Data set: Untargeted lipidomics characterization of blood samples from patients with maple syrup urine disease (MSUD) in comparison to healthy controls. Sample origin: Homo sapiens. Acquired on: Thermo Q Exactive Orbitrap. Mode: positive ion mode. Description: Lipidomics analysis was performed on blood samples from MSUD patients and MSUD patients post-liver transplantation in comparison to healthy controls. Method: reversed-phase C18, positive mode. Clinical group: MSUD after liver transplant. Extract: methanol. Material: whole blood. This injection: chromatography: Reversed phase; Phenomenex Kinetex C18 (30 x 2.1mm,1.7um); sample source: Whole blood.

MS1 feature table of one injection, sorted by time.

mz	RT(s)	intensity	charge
197.1511	179	3.3e5	-
1454.0937	179	3.1e5	-
730.6070	179	1.8e5	-
661.5551	179	1.3e5	-
502.2923	179	8.7e4	-
864.6458	180	3.4e5	1
800.5558	180	3.1e5	1
282.2788	180	1.9e5	-
875.7162	180	1.4e5	-
659.5120	180	7.8e4	-
138.0912	181	2.8e5	-
742.6189	181	1.3e5	-
946.7681	182	3.3e5	1
874.6647	182	3.1e5	1
756.6325	182	2.9e5	-
738.6009	182	2.3e5	1
696.6496	182	2.2e5	-
660.5543	184	1.9e5	-
830.6058	184	1.3e5	-
148.8718	184	9.8e4	-
900.6835	185	1.9e5	-
896.6775	185	1.4e5	-
226.1200	185	1.3e5	-
594.4938	185	1.1e5	-
1177.8247	186	2.7e5	-
269.2471	187	6.4e4	-
850.7114	189	3.1e5	1
894.6933	189	1.8e5	-
858.6369	189	1.4e5	-
891.7428	189	1.1e5	-
922.7682	190	2.7e5	-
897.6815	190	1.7e5	-
540.5351	190	1.5e5	-
936.7481	190	1.3e5	-
240.2320	190	6.2e4	-
863.6996	191	2.4e5	-
664.6221	192	2.6e5	-
852.7275	192	2.6e5	-
836.6474	192	2.2e5	-
948.7816	192	1.6e5	-
448.9782	192	9.9e4	-
274.2738	192	8.8e4	-
506.4415	192	7.6e4	-
433.0045	192	7.4e4	-
659.5124	192	6.2e4	-
792.6686	194	3.3e5	1
780.6874	194	2.8e5	1
645.5615	194	2.5e5	-
263.1702	194	2.4e5	-
724.6234	194	2.4e5	-
701.5483	194	2.2e5	-
909.7144	194	1.9e5	1
925.6868	194	1.8e5	1
717.5218	194	1.8e5	-
855.7352	194	1.6e5	-
923.7717	194	1.4e5	-
341.3049	194	1.2e5	-
368.4250	194	9.5e4	-
213.1485	194	9.2e4	-
200.0593	194	9.0e4	-
350.3264	194	7.6e4	-
814.6263	194	6.2e4	-
928.7575	195	2.8e5	1
892.7587	195	2.6e5	1
943.7715	195	2.0e5	-
917.7564	195	1.8e5	-
974.8404	195	1.6e5	-
918.7754	195	1.4e5	-
848.6953	195	1.4e5	-
971.8039	195	1.3e5	-
225.1081	195	6.6e4	-
284.3308	195	5.5e4	-
927.7029	196	2.6e5	-
449.3373	196	2.0e5	-
890.7420	196	1.8e5	-
617.1795	196	1.1e5	-
723.7332	196	1.1e5	-
676.2340	196	9.9e4	-
450.3579	196	7.0e4	-
976.8533	197	2.8e5	-
921.7925	197	1.8e5	-
848.7339	197	1.5e5	1
464.3735	197	1.3e5	-
962.8359	197	8.8e4	-
988.8543	197	8.3e4	-
812.5433	197	8.1e4	-
958.8041	197	7.0e4	-
853.7279	199	2.7e5	-
269.2110	199	2.4e5	-
884.7398	199	2.2e5	-
920.7903	199	1.8e5	-
217.1045	199	1.4e5	-
260.1169	199	7.9e4	-
910.7500	199	6.1e4	-
838.7473	200	2.5e5	1
703.5416	200	2.0e5	-
706.6131	200	1.3e5	-
960.8214	200	8.6e4	1
869.7211	201	2.6e5	-
203.1127	201	2.1e5	-
